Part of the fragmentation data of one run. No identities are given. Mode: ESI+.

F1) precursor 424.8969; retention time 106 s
90.977 72
158.965 5
220.934 100
288.921 52
336.693 5

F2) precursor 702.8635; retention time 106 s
90.977 8
158.964 17
226.951 100
294.938 7
362.926 17
430.914 5

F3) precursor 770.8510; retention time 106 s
90.977 6
158.964 15
226.952 100
294.940 6
362.926 27
430.914 11

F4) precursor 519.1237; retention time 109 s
158.996 6
182.997 6
189.007 5
201.008 6
219.017 32
231.018 13
243.017 8
249.028 26
261.028 5
279.039 43
297.049 97
309.050 4
339.060 100
351.060 17
363.061 4
369.070 12

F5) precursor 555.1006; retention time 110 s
201.007 7
219.018 20
231.018 8
243.018 5
249.029 11
279.039 29
297.049 62
315.015 18
333.026 23
336.684 4
339.060 100
351.061 20
363.060 6
369.070 24
399.081 6

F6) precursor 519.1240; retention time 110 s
158.997 6
182.996 4
189.007 6
201.007 6
219.017 26
231.017 13
243.018 7
249.028 19
261.028 4
279.038 40
297.049 88
309.049 4
339.060 100
351.060 16
369.070 11

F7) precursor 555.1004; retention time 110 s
201.006 5
219.018 17
231.017 11
243.017 8
249.028 14
279.039 22
297.049 73
315.016 27
333.026 33
339.060 100
351.060 17
369.071 26
381.070 5
399.084 8

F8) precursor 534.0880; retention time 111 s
173.962 9
191.038 6
199.977 8
203.971 6
215.972 9
227.971 17
233.982 6
257.983 7
269.982 7
272.066 6
275.993 10
281.071 14
282.071 7
291.987 7
294.004 13
306.002 7
312.014 100
313.021 7
318.003 6
330.004 14
336.665 7
336.699 8
348.014 15
354.024 13
382.019 23
390.021 11
396.037 7
414.046 52

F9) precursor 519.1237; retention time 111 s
158.996 4
201.007 6
219.017 18
231.018 11
243.018 7
249.028 18
279.038 32
297.049 79
339.060 100
351.059 17
369.070 15

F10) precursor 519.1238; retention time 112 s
158.997 4
201.007 5
219.017 21
231.018 9
243.017 4
249.028 15
279.038 32
297.049 84
339.060 100
351.060 12
369.070 15

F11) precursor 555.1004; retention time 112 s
100.855 5
116.868 6
167.042 4
212.807 5
219.018 21
231.018 7
243.017 7
249.028 7
279.040 21
297.049 57
315.014 24
333.024 25
333.951 6
339.060 100
339.099 9
351.060 12
363.060 7
369.071 32
399.079 8
523.077 5

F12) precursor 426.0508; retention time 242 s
237.955 9
246.992 56
265.004 16
343.998 100
362.007 4
385.023 6
403.035 13

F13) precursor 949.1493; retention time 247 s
115.979 4
200.023 5
361.023 9
376.828 5
419.218 5
477.901 5
488.408 5
505.045 7
589.066 23
599.047 29
601.062 11
617.061 100
643.072 7
715.533 5
728.809 5
746.897 7
751.094 29
903.142 7

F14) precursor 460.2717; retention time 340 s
161.132 25
177.127 5
201.164 29
219.174 61
263.181 39
281.192 100

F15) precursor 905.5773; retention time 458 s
538.253 4
539.259 5
567.260 47
595.256 8
608.257 5
609.267 4
626.273 51
627.281 100
887.561 6
905.578 77

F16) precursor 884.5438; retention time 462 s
473.197 3
474.205 3
506.234 2
517.223 2
530.232 2
533.217 16
534.225 7
545.218 34
546.227 3
547.233 15
548.238 5
562.258 5
573.213 2
574.219 4
593.273 1
605.240 29
606.246 26
607.254 11
608.258 6
852.517 8
856.544 2
866.530 2
884.544 100

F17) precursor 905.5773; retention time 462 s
539.257 4
566.250 5
567.260 51
595.255 4
609.272 7
626.272 46
627.281 100
887.561 5
905.577 71

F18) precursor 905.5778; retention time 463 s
566.246 5
567.260 53
609.270 7
626.272 45
627.281 100
905.577 72

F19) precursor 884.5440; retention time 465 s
473.198 3
474.205 3
506.229 2
517.222 3
530.229 3
533.218 17
534.223 8
545.218 33
546.226 3
547.234 17
548.238 6
562.258 6
573.215 1
574.220 4
579.262 2
594.275 2
605.239 33
606.246 29
607.254 13
608.259 7
852.516 6
866.534 2
884.544 100

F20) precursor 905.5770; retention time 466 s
539.255 5
566.247 5
567.260 57
595.256 4
608.259 4
609.263 7
625.263 5
626.272 46
627.280 100
905.577 79

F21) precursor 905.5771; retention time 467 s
539.257 5
566.250 4
567.260 57
595.255 6
609.266 7
625.263 5
626.272 50
627.281 100
887.564 5
905.577 72

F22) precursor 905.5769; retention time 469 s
539.259 6
566.248 4
567.260 51
595.255 5
608.260 4
609.268 10
626.272 47
627.281 100
887.560 6
905.577 74

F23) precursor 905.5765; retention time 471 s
539.255 4
566.246 4
567.260 56
595.253 5
608.256 6
609.267 9
625.266 4
626.272 47
627.281 100
887.563 4
905.577 92

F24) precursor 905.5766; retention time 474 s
538.257 5
539.257 5
566.247 5
567.259 57
595.256 5
608.257 5
609.270 6
625.265 5
626.271 50
627.280 100
887.566 7
905.576 88

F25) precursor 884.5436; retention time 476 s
473.200 3
474.203 3
506.232 2
517.223 3
530.232 3
533.217 16
534.224 8
545.218 30
546.222 3
547.234 14
548.238 4
562.256 6
573.216 2
574.221 4
579.260 1
593.275 3
594.280 3
605.239 32
606.246 25
607.252 11
608.257 8
852.518 7
866.539 2
884.544 100

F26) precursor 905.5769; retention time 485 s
538.256 5
539.257 7
566.249 5
567.260 53
608.263 5
609.269 12
626.273 57
627.280 100
887.560 7
905.577 86

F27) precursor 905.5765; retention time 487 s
538.254 7
539.258 6
540.263 5
566.252 6
567.260 51
595.256 6
608.259 8
609.266 11
625.265 5
626.272 60
627.280 100
887.556 7
905.575 96

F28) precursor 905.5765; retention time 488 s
538.252 5
539.257 7
566.248 8
567.259 53
595.255 5
609.271 9
625.264 5
626.272 53
627.280 100
887.562 7
905.576 89

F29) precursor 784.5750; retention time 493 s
184.073 100
261.221 5
313.273 15
335.258 13
573.488 4

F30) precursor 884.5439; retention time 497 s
473.199 2
474.204 3
506.231 2
517.220 2
530.231 2
533.217 15
534.225 7
545.218 30
546.222 2
547.234 11
548.236 3
562.257 6
573.212 2
574.219 4
593.272 4
594.280 3
605.239 32
606.246 25
607.254 9
608.259 4
852.519 7
866.541 2
884.544 100

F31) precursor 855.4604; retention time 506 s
201.008 6
264.970 9
282.980 30
300.990 25
313.273 16
317.180 11
335.257 13
341.022 7
577.235 92
595.245 17
599.220 78
617.231 11
618.263 6
855.460 100

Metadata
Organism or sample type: Laurus nobilis
MS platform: Orbitrap Fusion
Setting: botanical garden, adult live plants
Material: leaf
Study: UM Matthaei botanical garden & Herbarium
